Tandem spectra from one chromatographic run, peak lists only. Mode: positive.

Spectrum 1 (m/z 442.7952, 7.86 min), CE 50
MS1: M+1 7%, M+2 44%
dominant (> 70 %): 122.9246. major (30–70 %): 55.2081 63.2149 72.4365 96.5905. minor (10–30 %): 169.9044.

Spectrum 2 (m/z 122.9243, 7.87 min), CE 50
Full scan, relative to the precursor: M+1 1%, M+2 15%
dominant (> 70 %): 76.0941. major (30–70 %): 80.0495. minor (10–30 %): 70.9978 96.0442.

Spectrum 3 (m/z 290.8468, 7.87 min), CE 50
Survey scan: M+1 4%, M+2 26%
dominant (> 70 %): 122.9246. trace (≤ 10 %): 54.6818 55.4310 67.2823 158.1755 225.8776.

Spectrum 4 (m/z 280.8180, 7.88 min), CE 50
dominant (> 70 %): 112.8957. major (30–70 %): 51.4322 65.4598 66.7579.

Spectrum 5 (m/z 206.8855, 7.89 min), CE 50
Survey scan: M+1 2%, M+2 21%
dominant (> 70 %): 122.9250. major (30–70 %): 47.0036 62.0629 165.3644.

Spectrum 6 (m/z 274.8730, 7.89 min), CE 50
dominant (> 70 %): 122.9248. major (30–70 %): 72.9713 76.6386 76.8183 81.6892 95.1634 95.4750 111.5616 165.3998.

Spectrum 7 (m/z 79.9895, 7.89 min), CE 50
dominant (> 70 %): 45.9679 56.8699 57.9546 62.9991.

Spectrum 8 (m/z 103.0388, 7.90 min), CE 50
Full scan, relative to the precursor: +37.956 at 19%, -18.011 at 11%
dominant (> 70 %): 86.0967. major (30–70 %): 58.0653. minor (10–30 %): 40.3180 46.2428 52.7169 63.1418.

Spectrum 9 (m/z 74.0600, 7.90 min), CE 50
dominant (> 70 %): 46.0651. trace (≤ 10 %): 74.0601.

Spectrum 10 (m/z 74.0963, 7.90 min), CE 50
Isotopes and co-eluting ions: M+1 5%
dominant (> 70 %): 74.0964. minor (10–30 %): 46.0651.

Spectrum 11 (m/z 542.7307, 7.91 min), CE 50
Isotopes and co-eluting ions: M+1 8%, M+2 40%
dominant (> 70 %): 122.9250. major (30–70 %): 206.8849. minor (10–30 %): 63.3518 65.4440 71.4007 76.3063 78.2519 79.5376 84.9414 141.2715 253.7045.

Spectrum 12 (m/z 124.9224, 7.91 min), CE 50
dominant (> 70 %): 40.9613. major (30–70 %): 107.0604.

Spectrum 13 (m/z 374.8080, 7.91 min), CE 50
dominant (> 70 %): 52.6842 91.4126 95.8984 171.0894 246.6903 357.4661.

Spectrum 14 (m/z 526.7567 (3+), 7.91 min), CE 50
dominant (> 70 %): 208.6603 472.7725 806.1257 1015.4334 1377.5951.

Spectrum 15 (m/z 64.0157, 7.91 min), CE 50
dominant (> 70 %): 40.3482 45.9596 58.1178.

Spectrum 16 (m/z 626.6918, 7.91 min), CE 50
dominant (> 70 %): 75.5448 94.9488 125.8352 133.1610.

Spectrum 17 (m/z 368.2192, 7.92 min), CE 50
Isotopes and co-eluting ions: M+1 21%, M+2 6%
dominant (> 70 %): 58.7853 78.5625 94.3716 215.1345.

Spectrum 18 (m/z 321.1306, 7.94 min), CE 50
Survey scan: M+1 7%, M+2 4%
dominant (> 70 %): 59.1137 136.7055 178.4925 321.1346.

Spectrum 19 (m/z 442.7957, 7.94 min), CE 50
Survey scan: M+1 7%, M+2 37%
dominant (> 70 %): 122.9244. major (30–70 %): 54.0634 63.0317 142.9572 260.0452.

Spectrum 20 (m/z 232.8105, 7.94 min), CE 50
dominant (> 70 %): 54.8311 70.7005 78.5498 94.3388 111.9570.

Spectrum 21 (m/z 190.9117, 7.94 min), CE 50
dominant (> 70 %): 45.9243 47.9807 50.0703 50.9715 50.9937 51.9673 54.9334 56.0206 61.0460 70.8999 85.9324 92.9353 104.0147 104.1217 105.9625 121.0773 122.0575 122.0683 123.1551 152.8334 160.9636 184.9733.

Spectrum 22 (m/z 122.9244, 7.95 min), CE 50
dominant (> 70 %): 76.0938 80.0495. minor (10–30 %): 42.0589.

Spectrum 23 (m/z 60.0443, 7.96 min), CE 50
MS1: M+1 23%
dominant (> 70 %): 60.0443. major (30–70 %): 43.0178. trace (≤ 10 %): 42.0337 48.4103 50.8533 56.8033.

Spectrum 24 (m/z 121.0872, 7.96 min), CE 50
dominant (> 70 %): 74.0785. major (30–70 %): 121.0876. trace (≤ 10 %): 89.8765.

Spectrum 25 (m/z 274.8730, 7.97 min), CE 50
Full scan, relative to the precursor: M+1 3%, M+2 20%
dominant (> 70 %): 122.9244. major (30–70 %): 59.5979 62.2544 74.2010 110.9966 154.4283 199.7563 231.6012 254.0184.

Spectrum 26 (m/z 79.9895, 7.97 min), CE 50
dominant (> 70 %): 53.7169 54.6818.

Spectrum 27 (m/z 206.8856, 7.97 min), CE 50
dominant (> 70 %): 112.6012 122.9246 176.8856. major (30–70 %): 56.2372 58.1138 91.7756.

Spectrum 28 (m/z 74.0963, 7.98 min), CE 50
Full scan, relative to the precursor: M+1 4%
dominant (> 70 %): 74.0964. minor (10–30 %): 46.0651.

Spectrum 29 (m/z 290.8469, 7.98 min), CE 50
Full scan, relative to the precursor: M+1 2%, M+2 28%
dominant (> 70 %): 122.9247. major (30–70 %): 51.7612 67.6758 78.3655 84.1713 94.5038 105.1910 152.4131 156.0418.

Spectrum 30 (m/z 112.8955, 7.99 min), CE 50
dominant (> 70 %): 70.0651 96.0807. minor (10–30 %): 42.0337 44.0495 112.8951.

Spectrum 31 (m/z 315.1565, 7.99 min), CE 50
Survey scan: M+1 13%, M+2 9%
dominant (> 70 %): 52.0655 58.3298 80.5745 130.2453 148.8334.

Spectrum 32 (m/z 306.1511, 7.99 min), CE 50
dominant (> 70 %): 53.2994 92.5180 94.0576 95.5156 112.6922 192.5847 248.8296 260.1455. major (30–70 %): 74.6110.

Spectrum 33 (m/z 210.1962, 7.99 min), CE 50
dominant (> 70 %): 93.0573 139.1229 158.8148. major (30–70 %): 89.2205.

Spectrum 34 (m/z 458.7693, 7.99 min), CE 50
dominant (> 70 %): 53.3117 77.4259 100.6303 157.9856 158.1482 236.0116.

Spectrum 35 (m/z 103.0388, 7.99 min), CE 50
dominant (> 70 %): 58.0652 86.0965.

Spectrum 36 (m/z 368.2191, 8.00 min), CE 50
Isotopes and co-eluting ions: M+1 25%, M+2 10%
dominant (> 70 %): 53.9381 61.7430 82.4519 129.9786 144.8669.

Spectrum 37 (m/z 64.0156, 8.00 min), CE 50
dominant (> 70 %): 51.4795 52.7082.

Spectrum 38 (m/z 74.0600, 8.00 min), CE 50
dominant (> 70 %): 46.0651. trace (≤ 10 %): 74.0603.

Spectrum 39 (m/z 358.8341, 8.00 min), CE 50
dominant (> 70 %): 61.1639 95.7677 106.8591 110.3749 133.5399 145.3372 168.3490.

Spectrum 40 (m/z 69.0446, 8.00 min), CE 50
dominant (> 70 %): 69.0447. minor (10–30 %): 52.0047 56.9063 58.8488 58.8537.

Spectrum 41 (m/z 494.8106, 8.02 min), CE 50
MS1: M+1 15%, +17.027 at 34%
dominant (> 70 %): 78.3250 117.2251 170.4596 174.0587 232.9194 391.5691.

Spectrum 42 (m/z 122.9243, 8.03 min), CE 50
dominant (> 70 %): 76.0942. major (30–70 %): 80.0495. minor (10–30 %): 50.9230.

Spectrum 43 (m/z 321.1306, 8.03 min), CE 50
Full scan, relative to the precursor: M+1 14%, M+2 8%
dominant (> 70 %): 55.3538 69.7981 77.8518 142.1422.

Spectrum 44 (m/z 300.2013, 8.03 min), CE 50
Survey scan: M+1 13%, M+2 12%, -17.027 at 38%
dominant (> 70 %): 114.0984 195.0599 199.1581. major (30–70 %): 66.9842.

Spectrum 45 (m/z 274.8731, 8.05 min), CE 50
dominant (> 70 %): 122.9249. major (30–70 %): 55.5029 85.9949 92.5723.

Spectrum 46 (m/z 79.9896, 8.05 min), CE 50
dominant (> 70 %): 56.5564 61.4406.

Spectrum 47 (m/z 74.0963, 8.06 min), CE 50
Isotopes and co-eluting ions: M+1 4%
dominant (> 70 %): 74.0964. minor (10–30 %): 46.0651.

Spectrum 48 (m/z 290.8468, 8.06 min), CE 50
dominant (> 70 %): 59.7997 65.8643 67.7549 122.9250 128.8490 259.6927. major (30–70 %): 118.1249.

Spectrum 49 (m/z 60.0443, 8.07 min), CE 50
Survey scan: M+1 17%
dominant (> 70 %): 60.0443. major (30–70 %): 43.0178. trace (≤ 10 %): 42.0338 42.3009 52.4781.

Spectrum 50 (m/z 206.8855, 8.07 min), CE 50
dominant (> 70 %): 53.0595 70.1195 83.6446 88.2902 111.1469 139.8491.

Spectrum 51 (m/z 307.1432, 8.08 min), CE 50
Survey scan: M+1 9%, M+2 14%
dominant (> 70 %): 261.1389. major (30–70 %): 145.0070 185.0385 187.0538 259.1216. minor (10–30 %): 94.9408 147.0226.

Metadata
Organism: Homo sapiens (uninfected)
MS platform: Thermo Orbitrap Exploris 240
Health: uninfected
Dose: 41 µM
Time: 8 h
Material: red blood cells
Sample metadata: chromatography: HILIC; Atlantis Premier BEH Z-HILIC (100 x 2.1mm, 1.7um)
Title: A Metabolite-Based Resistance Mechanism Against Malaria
